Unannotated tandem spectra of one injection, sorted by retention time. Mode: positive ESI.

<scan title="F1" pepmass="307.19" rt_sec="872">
<mz_values>151.102 207.128 233.060 243.207 245.134 247.154 249.098 251.186 261.086 265.099 271.107 279.081 288.064 289.128 290.124</mz_values>
<intensity_values>0.034 0.092 0.043 0.065 0.037 0.097 0.062 0.037 0.156 0.057 0.104 0.069 0.045 1.000 0.042</intensity_values>
</scan>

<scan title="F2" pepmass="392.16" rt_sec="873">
<mz_values>130.050 158.110 217.051 226.938 245.009 247.204 256.947 275.019 315.154 319.112 328.174 346.172 347.119 348.242 356.102 357.102 374.120 374.952</mz_values>
<intensity_values>0.054 0.055 0.038 0.033 0.203 0.035 0.062 0.083 0.158 0.079 0.038 0.202 0.076 0.036 0.097 0.071 1.000 0.160</intensity_values>
</scan>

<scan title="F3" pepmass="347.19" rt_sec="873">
<mz_values>223.094 246.927 269.022 283.086 285.183 286.999 301.120 303.102 311.210 319.224 329.064 330.134</mz_values>
<intensity_values>0.032 0.031 0.032 0.075 0.039 0.051 0.192 0.056 0.188 0.060 1.000 0.049</intensity_values>
</scan>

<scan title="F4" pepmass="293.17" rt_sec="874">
<mz_values>165.008 187.172 210.975 215.229 219.221 229.165 233.100 235.081 247.128 249.082 251.059 256.994 265.036 275.074</mz_values>
<intensity_values>0.030 0.045 0.043 0.096 0.070 0.039 0.099 0.059 0.259 0.089 0.054 0.105 0.300 1.000</intensity_values>
</scan>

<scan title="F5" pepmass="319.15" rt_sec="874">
<mz_values>245.160 255.254 257.136 259.101 261.261 273.158 275.175 277.097 283.091 291.195 301.109</mz_values>
<intensity_values>0.048 0.064 0.053 0.065 0.030 0.201 0.055 0.054 0.151 0.079 1.000</intensity_values>
</scan>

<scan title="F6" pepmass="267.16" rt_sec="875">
<mz_values>189.090 203.035 206.966 209.001 211.010 217.069 221.074 223.172 225.155 231.121 235.128 239.086 249.082</mz_values>
<intensity_values>0.031 0.057 0.078 0.121 0.058 0.031 0.158 0.048 0.057 0.135 0.042 0.082 1.000</intensity_values>
</scan>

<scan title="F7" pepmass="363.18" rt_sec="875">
<mz_values>299.118 301.107 303.114 317.063 319.128 327.074 335.180 344.278 345.088 346.119</mz_values>
<intensity_values>0.090 0.041 0.040 0.157 0.044 0.157 0.051 0.071 1.000 0.065</intensity_values>
</scan>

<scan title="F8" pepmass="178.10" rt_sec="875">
<mz_values>54.934 80.887 82.955 96.936 99.904 106.869 124.049 125.012 142.035</mz_values>
<intensity_values>0.041 0.044 0.171 0.714 0.066 0.096 0.032 1.000 0.373</intensity_values>
</scan>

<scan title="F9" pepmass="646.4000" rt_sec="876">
<mz_values>215.058 303.102 347.049 391.189 435.335 479.181 501.135 518.413 564.328 567.068 600.235 601.103 602.400 603.314 610.246 611.230 628.133 629.152</mz_values>
<intensity_values>0.260 0.092 0.105 0.110 0.105 0.143 0.058 0.063 0.082 0.148 0.043 0.048 0.050 0.049 0.168 1.000 0.738 0.798</intensity_values>
</scan>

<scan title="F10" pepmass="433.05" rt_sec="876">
<mz_values>225.059 243.098 244.149 269.042 287.028 288.012 305.255 331.240 369.041 371.013 379.142 387.207 388.066 389.187 396.319 397.064 414.208 415.150</mz_values>
<intensity_values>0.078 0.246 0.455 0.081 0.140 0.099 0.047 0.047 0.078 0.155 0.047 0.139 0.054 0.047 0.081 0.365 0.478 1.000</intensity_values>
</scan>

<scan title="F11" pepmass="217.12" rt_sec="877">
<mz_values>95.040 120.932 122.999 189.004 199.014</mz_values>
<intensity_values>0.046 0.297 1.000 0.054 0.108</intensity_values>
</scan>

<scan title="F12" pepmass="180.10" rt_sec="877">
<mz_values>54.942 68.928 81.006 83.000 96.985 99.940 106.988 124.956 138.057 142.023 152.107 162.048 162.983</mz_values>
<intensity_values>0.046 0.089 0.043 0.171 0.841 0.076 0.132 1.000 0.055 0.388 0.045 0.185 0.032</intensity_values>
</scan>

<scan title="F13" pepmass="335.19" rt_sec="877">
<mz_values>189.975 207.090 261.162 271.213 273.053 275.027 277.066 289.071 291.214 299.107 307.132 317.116 318.060</mz_values>
<intensity_values>0.030 0.052 0.034 0.064 0.038 0.037 0.033 0.182 0.048 0.161 0.033 1.000 0.032</intensity_values>
</scan>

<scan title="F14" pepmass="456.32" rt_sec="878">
<mz_values>392.986 410.228 411.364 412.270 420.129 421.131 438.056 439.169</mz_values>
<intensity_values>0.045 0.034 0.036 0.037 0.041 0.307 0.286 1.000</intensity_values>
</scan>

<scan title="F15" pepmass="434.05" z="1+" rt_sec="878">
<mz_values>244.087 245.188 270.062 288.239 369.296 371.018 372.111 373.042 387.160 388.133 389.077 390.145 397.122 398.098 399.021 415.102 416.209 417.117</mz_values>
<intensity_values>0.138 0.204 0.062 0.067 0.048 0.123 0.054 0.089 0.046 0.084 0.120 0.042 0.223 0.193 0.036 1.000 0.629 0.133</intensity_values>
</scan>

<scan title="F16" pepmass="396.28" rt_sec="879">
<mz_values>146.892 173.115 260.168 278.278 288.217 306.232 315.166 324.270 333.052 343.072 350.246 351.108 352.222 361.154 368.247 378.167 379.097</mz_values>
<intensity_values>0.031 0.060 0.059 0.103 0.092 0.471 0.048 1.000 0.116 0.041 0.335 0.207 0.054 0.169 0.039 0.816 0.662</intensity_values>
</scan>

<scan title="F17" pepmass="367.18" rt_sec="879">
<mz_values>284.352 303.098 307.037 321.146 322.055 323.263 331.121 332.093 339.236 348.270 349.085 350.064</mz_values>
<intensity_values>0.032 0.066 0.033 0.202 0.056 0.045 0.142 0.035 0.045 0.091 1.000 0.089</intensity_values>
</scan>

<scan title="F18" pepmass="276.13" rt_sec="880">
<mz_values>214.109 216.261 217.118 220.121 230.097 231.089 232.136 240.177 248.016 257.054 258.042 258.927</mz_values>
<intensity_values>0.039 0.053 0.031 0.035 0.214 0.423 0.058 0.037 0.125 0.063 1.000 0.085</intensity_values>
</scan>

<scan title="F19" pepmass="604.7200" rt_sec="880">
<mz_values>459.347 477.361 504.274 517.324 525.364 540.719 541.332 542.295 543.211 558.158 560.198 561.220 568.216 569.159 577.266 586.106 587.051 595.022</mz_values>
<intensity_values>0.047 0.129 0.055 0.047 0.054 0.050 0.061 0.064 0.051 0.048 0.125 0.087 0.072 0.310 0.078 1.000 0.930 0.049</intensity_values>
</scan>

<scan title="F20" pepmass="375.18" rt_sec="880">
<mz_values>297.264 301.210 311.216 313.217 315.185 328.112 329.136 330.109 331.212 333.171 339.024 343.310 347.087 356.285 357.135 358.102</mz_values>
<intensity_values>0.048 0.042 0.065 0.044 0.047 0.045 0.228 0.075 0.056 0.031 0.267 0.032 0.064 0.145 1.000 0.070</intensity_values>
</scan>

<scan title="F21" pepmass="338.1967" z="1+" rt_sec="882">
<mz_values>274.111 278.219 292.084 293.041 294.189 296.157 302.029 303.230 310.279 311.117 320.063 321.033 329.310</mz_values>
<intensity_values>0.075 0.065 0.096 0.265 0.093 0.062 0.062 0.130 0.070 0.037 1.000 0.737 0.041</intensity_values>
</scan>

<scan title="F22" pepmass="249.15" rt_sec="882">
<mz_values>174.980 185.047 189.004 193.037 203.015 207.021 213.062 221.063 231.054</mz_values>
<intensity_values>0.037 0.059 0.094 0.038 0.177 0.067 0.122 0.067 1.000</intensity_values>
</scan>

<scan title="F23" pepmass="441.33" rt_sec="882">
<mz_values>305.181 349.227 358.991 361.358 377.222 387.273 395.219 396.219 397.199 405.093 406.127 410.194 413.264 423.168 423.983</mz_values>
<intensity_values>0.030 0.034 0.039 0.038 0.053 0.054 0.194 0.043 0.075 0.189 0.068 0.042 0.038 1.000 0.358</intensity_values>
</scan>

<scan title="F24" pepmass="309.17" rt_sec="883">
<mz_values>198.978 225.035 231.135 235.086 245.196 249.144 251.092 263.164 265.258 267.064 273.089 281.147 290.135 291.129 292.083</mz_values>
<intensity_values>0.032 0.058 0.044 0.033 0.043 0.037 0.047 0.163 0.073 0.051 0.114 0.090 0.050 1.000 0.072</intensity_values>
</scan>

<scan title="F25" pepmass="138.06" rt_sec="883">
<mz_values>81.937 95.954 96.867 110.012 119.979</mz_values>
<intensity_values>0.157 1.000 0.469 0.251 0.222</intensity_values>
</scan>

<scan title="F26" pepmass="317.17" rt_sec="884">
<mz_values>239.150 243.074 253.204 255.212 257.176 259.104 271.079 273.101 275.237 281.121 289.125 299.051 300.124</mz_values>
<intensity_values>0.033 0.039 0.075 0.038 0.106 0.038 0.243 0.090 0.030 0.114 0.146 1.000 0.044</intensity_values>
</scan>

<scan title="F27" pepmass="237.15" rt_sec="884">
<mz_values>149.044 153.058 159.065 161.073 163.067 173.087 175.079 177.039 179.041 181.156 191.056 193.113 195.042 201.139 209.218 219.081</mz_values>
<intensity_values>0.037 0.031 0.206 0.039 0.094 0.069 0.044 0.186 0.045 0.089 0.349 0.061 0.070 0.069 0.087 1.000</intensity_values>
</scan>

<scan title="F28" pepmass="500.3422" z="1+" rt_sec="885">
<mz_values>377.189 456.196 465.205 482.155 483.167</mz_values>
<intensity_values>0.072 0.033 0.607 0.297 1.000</intensity_values>
</scan>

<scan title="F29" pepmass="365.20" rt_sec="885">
<mz_values>301.108 305.131 319.052 329.144 346.216 347.059 348.076</mz_values>
<intensity_values>0.048 0.045 0.130 0.203 0.052 1.000 0.081</intensity_values>
</scan>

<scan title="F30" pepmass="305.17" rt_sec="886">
<mz_values>202.953 207.076 221.063 223.231 227.111 231.138 241.184 243.196 245.086 247.153 259.084 261.037 263.175 269.140 277.071 287.019</mz_values>
<intensity_values>0.041 0.074 0.033 0.034 0.039 0.034 0.063 0.037 0.110 0.051 0.129 0.073 0.058 0.118 0.063 1.000</intensity_values>
</scan>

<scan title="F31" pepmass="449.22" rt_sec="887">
<mz_values>321.218 343.240 359.183 367.181 375.222 377.120 385.118 389.204 395.142 403.049 404.126 405.117 412.209 413.105 430.251 431.182 432.156</mz_values>
<intensity_values>0.048 0.030 0.036 0.042 0.030 0.041 0.093 0.056 0.057 0.222 0.053 0.105 0.043 0.187 0.187 1.000 0.136</intensity_values>
</scan>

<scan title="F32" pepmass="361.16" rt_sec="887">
<mz_values>233.121 271.083 273.092 297.221 299.154 301.159 307.030 315.171 316.174 317.148 325.170 333.055 342.125 343.042 344.058</mz_values>
<intensity_values>0.041 0.030 0.039 0.085 0.041 0.076 0.036 0.199 0.041 0.060 0.184 0.069 0.117 1.000 0.073</intensity_values>
</scan>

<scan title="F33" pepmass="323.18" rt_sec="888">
<mz_values>235.108 245.204 249.137 259.072 261.269 263.061 265.155 277.021 278.116 281.056 287.090 291.150 295.145 305.021 306.177</mz_values>
<intensity_values>0.068 0.067 0.042 0.046 0.042 0.073 0.048 0.133 0.038 0.071 0.196 0.037 0.050 1.000 0.047</intensity_values>
</scan>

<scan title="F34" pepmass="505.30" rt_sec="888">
<mz_values>349.009 377.262 405.109 441.200 442.062 443.153 445.311 451.116 458.737 459.279 461.189 469.153 487.087 488.182 496.079</mz_values>
<intensity_values>0.031 0.069 0.050 0.044 0.036 0.038 0.057 0.072 0.049 0.055 0.064 0.234 1.000 0.133 0.038</intensity_values>
</scan>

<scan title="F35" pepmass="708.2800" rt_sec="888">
<mz_values>470.748 497.309 524.401 580.739 590.122 626.449 647.405 654.157 655.042 664.232 672.325 673.298 676.241 689.031 690.048 691.072 695.807 700.296</mz_values>
<intensity_values>0.046 0.050 0.040 0.051 0.042 0.075 0.114 0.107 0.069 0.132 0.402 0.077 0.086 0.054 1.000 0.140 0.070 0.073</intensity_values>
</scan>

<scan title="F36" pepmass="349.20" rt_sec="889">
<mz_values>271.199 285.127 287.166 289.047 295.251 303.151 304.002 305.052 307.027 313.094 317.159 321.187 330.245 331.039 332.196</mz_values>
<intensity_values>0.038 0.082 0.043 0.070 0.050 0.159 0.047 0.044 0.036 0.187 0.035 0.039 0.068 1.000 0.054</intensity_values>
</scan>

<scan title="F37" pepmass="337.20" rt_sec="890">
<mz_values>173.091 191.043 209.082 259.202 273.137 274.977 277.099 291.015 301.115 309.202 319.080 320.191</mz_values>
<intensity_values>0.112 0.031 0.054 0.045 0.050 0.032 0.036 0.107 0.224 0.035 1.000 0.073</intensity_values>
</scan>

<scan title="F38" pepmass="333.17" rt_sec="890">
<mz_values>269.121 271.173 273.123 287.061 289.127 297.144 305.249 315.145</mz_values>
<intensity_values>0.094 0.048 0.041 0.150 0.035 0.181 0.036 1.000</intensity_values>
</scan>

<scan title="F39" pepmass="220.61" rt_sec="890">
<mz_values>134.120 142.062 145.141 161.058 163.065 164.947 175.085 177.061 177.991 179.012 185.069 192.160 193.068 202.002 203.090 204.091 205.191 206.188</mz_values>
<intensity_values>0.062 0.081 0.125 0.101 0.128 0.096 0.176 0.212 0.081 0.133 0.156 0.128 0.228 0.561 0.818 1.000 0.079 0.062</intensity_values>
</scan>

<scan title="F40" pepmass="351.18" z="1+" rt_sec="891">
<mz_values>273.106 287.014 291.060 297.176 305.043 305.949 314.996 323.138 333.121 334.197</mz_values>
<intensity_values>0.036 0.066 0.068 0.041 0.161 0.049 0.139 0.042 1.000 0.062</intensity_values>
</scan>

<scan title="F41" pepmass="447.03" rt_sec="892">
<mz_values>302.055 319.001 382.969 385.099 400.138 401.009 402.134 403.113 410.877 428.283 428.999</mz_values>
<intensity_values>0.057 0.034 0.129 0.032 0.051 0.122 0.034 0.045 0.119 0.395 1.000</intensity_values>
</scan>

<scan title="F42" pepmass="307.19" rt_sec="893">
<mz_values>161.159 179.151 205.095 231.055 243.143 245.251 247.267 249.020 251.161 261.126 263.149 265.109 271.090 279.040 288.210 289.025 290.141</mz_values>
<intensity_values>0.030 0.043 0.031 0.034 0.062 0.050 0.090 0.084 0.036 0.184 0.045 0.045 0.198 0.110 0.087 1.000 0.081</intensity_values>
</scan>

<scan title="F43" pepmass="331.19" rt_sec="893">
<mz_values>225.002 229.085 241.091 253.087 267.146 269.120 271.130 285.162 287.099 289.191 295.174 303.121 313.103 314.017</mz_values>
<intensity_values>0.039 0.030 0.034 0.031 0.068 0.032 0.064 0.137 0.081 0.033 0.103 0.056 1.000 0.038</intensity_values>
</scan>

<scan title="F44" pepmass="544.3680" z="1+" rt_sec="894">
<mz_values>183.215 245.173 289.136 333.107 421.136 465.186 501.303 508.126 509.180 526.130 527.210</mz_values>
<intensity_values>0.051 0.046 0.032 0.068 0.090 0.042 0.038 0.059 0.956 0.328 1.000</intensity_values>
</scan>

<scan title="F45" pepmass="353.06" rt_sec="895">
<mz_values>207.087 225.169 234.922 252.867 279.096 289.034 293.131 307.138 309.097 317.096 325.140 334.052 335.019 336.184</mz_values>
<intensity_values>0.208 0.040 0.037 0.324 0.030 0.044 0.051 0.133 0.043 0.116 0.040 0.129 1.000 0.045</intensity_values>
</scan>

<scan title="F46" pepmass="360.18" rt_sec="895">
<mz_values>232.117 233.010 260.158 298.149 300.297 313.181 314.225 315.184 316.264 318.244 324.122 325.013 330.963 332.177 341.121 342.095 343.102</mz_values>
<intensity_values>0.030 0.031 0.031 0.068 0.048 0.050 0.120 0.143 0.051 0.070 0.089 0.041 0.048 0.086 0.141 1.000 0.259</intensity_values>
</scan>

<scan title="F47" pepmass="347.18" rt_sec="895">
<mz_values>273.232 283.040 287.069 301.120 302.100 303.159 305.064 311.096 319.180 328.405 329.152 330.096</mz_values>
<intensity_values>0.032 0.080 0.071 0.164 0.039 0.039 0.031 0.148 0.047 0.037 1.000 0.057</intensity_values>
</scan>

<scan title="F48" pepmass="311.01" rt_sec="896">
<mz_values>118.937 146.924 164.963 187.095 251.050 265.106 266.105 267.158 269.137 275.071 279.198 283.122 292.170 293.031 294.007</mz_values>
<intensity_values>0.037 0.146 0.191 0.077 0.064 0.178 0.038 0.032 0.047 0.086 0.038 0.108 0.087 1.000 0.045</intensity_values>
</scan>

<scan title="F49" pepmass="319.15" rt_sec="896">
<mz_values>191.115 241.042 245.064 255.195 257.175 259.066 261.180 273.115 275.293 277.113 283.060 291.092 301.066 301.984 319.151</mz_values>
<intensity_values>0.045 0.034 0.120 0.087 0.035 0.067 0.038 0.151 0.049 0.032 0.150 0.065 1.000 0.035 0.070</intensity_values>
</scan>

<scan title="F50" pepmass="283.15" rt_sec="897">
<mz_values>123.036 207.009 219.194 222.973 225.014 237.041 239.178 241.085 247.153 251.071 255.102 265.075 266.112</mz_values>
<intensity_values>0.032 0.036 0.031 0.168 0.130 0.107 0.044 0.034 0.141 0.041 0.066 1.000 0.045</intensity_values>
</scan>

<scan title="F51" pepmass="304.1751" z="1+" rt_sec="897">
<mz_values>139.828 177.046 228.123 243.146 244.186 245.167 246.173 257.131 258.103 260.051 261.224 262.917 268.129 272.047 276.133 285.181 286.093 287.186</mz_values>
<intensity_values>0.048 0.046 0.069 0.082 0.145 0.048 0.047 0.091 0.188 0.044 0.077 0.059 0.146 0.058 0.175 0.315 1.000 0.203</intensity_values>
</scan>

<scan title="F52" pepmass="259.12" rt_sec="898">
<mz_values>154.875 171.063 172.856 189.077 197.192 199.159 200.969 203.124 213.092 215.156 216.985 223.059 226.931 231.069 240.197 240.970 242.200 244.167</mz_values>
<intensity_values>0.309 0.032 0.158 0.049 0.042 0.063 0.036 0.046 0.159 0.048 0.065 0.039 0.066 0.137 0.096 1.000 0.058 0.031</intensity_values>
</scan>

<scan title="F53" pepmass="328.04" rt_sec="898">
<mz_values>147.058 164.968 283.126 292.333 293.004 309.242 310.101 310.927</mz_values>
<intensity_values>0.041 0.074 0.054 0.059 0.104 0.061 0.172 1.000</intensity_values>
</scan>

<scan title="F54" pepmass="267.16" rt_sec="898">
<mz_values>173.177 189.081 193.100 203.153 206.991 209.005 210.959 220.941 223.086 225.033 231.034 239.010 249.132</mz_values>
<intensity_values>0.031 0.036 0.038 0.051 0.063 0.048 0.271 0.126 0.034 0.042 0.082 0.056 1.000</intensity_values>
</scan>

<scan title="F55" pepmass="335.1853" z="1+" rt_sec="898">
<mz_values>189.223 207.085 271.089 273.097 275.100 281.262 289.034 291.264 299.115 303.048 307.246 317.040</mz_values>
<intensity_values>0.031 0.077 0.063 0.043 0.056 0.048 0.184 0.047 0.160 0.038 0.052 1.000</intensity_values>
</scan>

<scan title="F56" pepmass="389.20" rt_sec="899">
<mz_values>243.188 262.091 270.235 285.200 325.049 327.053 329.173 331.360 335.132 343.006 344.212 345.081 347.219 353.195 357.257 361.254 371.180 372.059</mz_values>
<intensity_values>0.031 0.038 0.059 0.032 0.078 0.045 0.060 0.040 0.053 0.150 0.036 0.187 0.060 0.164 0.036 0.067 1.000 0.091</intensity_values>
</scan>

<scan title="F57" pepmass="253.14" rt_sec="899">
<mz_values>179.092 189.163 193.045 195.128 197.110 207.069 209.223 211.137 217.099 225.024 234.058 235.088 236.022</mz_values>
<intensity_values>0.053 0.043 0.108 0.032 0.076 0.237 0.035 0.040 0.112 0.112 0.040 1.000 0.046</intensity_values>
</scan>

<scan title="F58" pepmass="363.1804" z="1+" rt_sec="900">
<mz_values>299.154 301.307 303.051 309.119 317.200 318.136 319.087 326.165 327.111 335.109 344.169 345.104 346.267</mz_values>
<intensity_values>0.058 0.043 0.062 0.042 0.140 0.038 0.034 0.036 0.208 0.046 0.115 1.000 0.070</intensity_values>
</scan>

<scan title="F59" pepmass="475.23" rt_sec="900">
<mz_values>410.177 411.089 413.264 421.143 429.081 430.220 431.101 437.979 439.018 447.334 456.201 457.034 458.007</mz_values>
<intensity_values>0.042 0.045 0.036 0.035 0.177 0.046 0.055 0.047 0.224 0.034 0.174 1.000 0.139</intensity_values>
</scan>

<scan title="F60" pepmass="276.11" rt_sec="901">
<mz_values>215.145 216.068 230.038 232.216 240.081 240.831 247.100 248.213 257.157 258.177 259.003 261.095</mz_values>
<intensity_values>0.030 0.052 0.107 0.040 0.031 0.093 0.050 0.058 0.041 0.411 1.000 0.041</intensity_values>
</scan>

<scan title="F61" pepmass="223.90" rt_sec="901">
<mz_values>136.913 139.002 147.060 149.022 153.070 162.995 164.061 164.952 166.052 176.965 179.042 181.058 182.000 195.169 196.132 205.016 206.067 207.013</mz_values>
<intensity_values>0.056 0.070 0.065 0.081 0.082 0.261 0.071 0.910 0.123 0.193 0.216 0.109 0.058 0.073 0.060 1.000 0.409 0.122</intensity_values>
</scan>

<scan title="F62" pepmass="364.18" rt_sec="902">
<mz_values>133.060 161.012 167.968 179.025 185.910 300.118 304.189 317.186 318.094 319.105 320.216 327.128 328.112 329.092 336.016 345.142 346.086 347.150</mz_values>
<intensity_values>0.090 0.239 0.375 1.000 0.140 0.044 0.041 0.048 0.137 0.103 0.044 0.057 0.117 0.099 0.040 0.251 0.728 0.483</intensity_values>
</scan>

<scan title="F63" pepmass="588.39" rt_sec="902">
<mz_values>183.091 245.275 289.333 377.261 421.210 461.179 465.277 509.436 525.063 526.394 542.123 543.182 544.243 552.166 553.221 570.090 571.162</mz_values>
<intensity_values>0.057 0.036 0.079 0.055 0.049 0.044 0.074 0.039 0.037 0.051 0.033 0.049 0.046 0.117 1.000 0.433 0.815</intensity_values>
</scan>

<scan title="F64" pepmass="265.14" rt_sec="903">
<mz_values>159.197 173.087 191.032 195.089 201.074 203.136 205.103 207.043 209.034 218.999 221.205 223.035 229.097 237.072 247.044</mz_values>
<intensity_values>0.034 0.059 0.048 0.031 0.073 0.041 0.101 0.032 0.043 0.238 0.036 0.098 0.142 0.124 1.000</intensity_values>
</scan>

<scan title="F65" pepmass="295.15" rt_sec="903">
<mz_values>149.177 209.039 216.955 220.224 221.088 222.007 231.025 235.162 249.113 250.174 251.194 253.044 259.125 263.058 267.125 276.148 277.024 277.983</mz_values>
<intensity_values>0.035 0.120 0.054 0.036 0.070 0.034 0.092 0.122 0.202 0.034 0.071 0.103 0.140 0.036 0.064 0.146 1.000 0.070</intensity_values>
</scan>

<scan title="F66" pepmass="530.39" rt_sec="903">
<mz_values>344.961 402.303 403.165 449.003 467.406 468.248 469.512 484.092 484.942 486.331 487.260 489.161 494.136 495.115 502.361 512.152 513.103 514.250</mz_values>
<intensity_values>0.038 0.041 0.124 0.061 0.047 0.064 0.035 0.086 0.058 0.070 0.035 0.042 0.180 0.176 0.061 0.709 1.000 0.049</intensity_values>
</scan>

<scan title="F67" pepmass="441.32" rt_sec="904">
<mz_values>295.308 296.234 361.276 379.158 381.132 395.246 396.104 397.268 399.187 405.161 406.117 409.224 413.278 423.094 424.035</mz_values>
<intensity_values>0.036 0.032 0.030 0.061 0.061 0.150 0.033 0.083 0.034 0.137 0.055 0.046 0.072 1.000 0.166</intensity_values>
</scan>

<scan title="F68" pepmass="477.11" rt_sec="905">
<mz_values>331.178 349.207 395.154 413.155 415.257 417.281 423.015 430.063 431.118 432.301 433.132 440.210 441.205 449.181 458.188 459.083 460.231</mz_values>
<intensity_values>0.042 0.057 0.031 0.078 0.058 0.047 0.048 0.050 0.199 0.062 0.060 0.072 0.294 0.039 0.511 1.000 0.095</intensity_values>
</scan>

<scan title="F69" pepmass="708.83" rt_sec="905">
<mz_values>465.149 478.247 525.171 580.129 602.427 611.143 618.357 627.109 636.159 637.572 646.415 647.295 664.153 665.344 672.287 673.043 690.228 691.269</mz_values>
<intensity_values>0.051 0.052 0.078 0.064 0.084 0.051 0.070 0.058 0.090 0.065 0.053 0.056 0.136 0.095 0.176 0.226 1.000 0.555</intensity_values>
</scan>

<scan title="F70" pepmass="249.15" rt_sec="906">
<mz_values>149.054 161.001 165.034 175.027 185.069 187.224 189.011 191.022 192.928 203.120 205.073 207.064 213.137 221.073 231.084</mz_values>
<intensity_values>0.043 0.056 0.033 0.054 0.072 0.039 0.097 0.043 0.104 0.153 0.035 0.099 0.094 0.071 1.000</intensity_values>
</scan>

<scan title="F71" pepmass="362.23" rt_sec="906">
<mz_values>173.140 183.177 199.162 241.047 284.168 298.187 302.109 308.251 316.150 317.155 318.116 319.167 326.107 327.103 334.069 343.144 344.059 345.096</mz_values>
<intensity_values>0.059 0.047 0.048 0.048 0.074 0.080 0.077 0.077 0.136 0.179 0.083 0.062 0.219 0.120 0.060 0.118 1.000 0.385</intensity_values>
</scan>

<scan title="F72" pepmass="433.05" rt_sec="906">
<mz_values>130.939 183.236 243.086 244.153 286.941 305.165 369.257 370.934 373.074 386.145 387.097 388.059 389.070 396.433 397.124 414.207 415.089 416.238</mz_values>
<intensity_values>0.043 0.061 0.108 0.083 0.057 0.058 0.090 0.489 0.046 0.056 0.152 0.043 0.100 0.071 0.288 0.458 1.000 0.048</intensity_values>
</scan>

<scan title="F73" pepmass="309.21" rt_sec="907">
<mz_values>151.109 181.034 231.109 235.136 239.103 245.127 248.960 251.186 253.150 263.003 265.159 267.073 273.043 277.171 281.111 290.235 291.044 292.074</mz_values>
<intensity_values>0.037 0.063 0.035 0.038 0.045 0.107 0.091 0.071 0.062 0.202 0.089 0.073 0.162 0.038 0.159 0.051 1.000 0.071</intensity_values>
</scan>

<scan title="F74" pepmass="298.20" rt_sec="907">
<mz_values>138.992 142.030 238.138 252.142 253.143 262.102 263.099 270.158 280.113 281.018</mz_values>
<intensity_values>0.131 0.137 0.069 0.697 0.078 0.067 0.032 1.000 0.272 0.159</intensity_values>
</scan>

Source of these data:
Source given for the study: Coral reef sea water
MS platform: 7T LTQ FT Ultra, Thermo Fisher Scientific
Sample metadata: material: seawater dissolved organic matter extract; setting: near-shore hard bottom reef; method: reverse phase LC, positive ESI, FT-ICR; treatment: off reef seawater
Title: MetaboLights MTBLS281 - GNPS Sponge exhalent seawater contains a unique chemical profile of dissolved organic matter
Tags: Coral reef sea water
Repository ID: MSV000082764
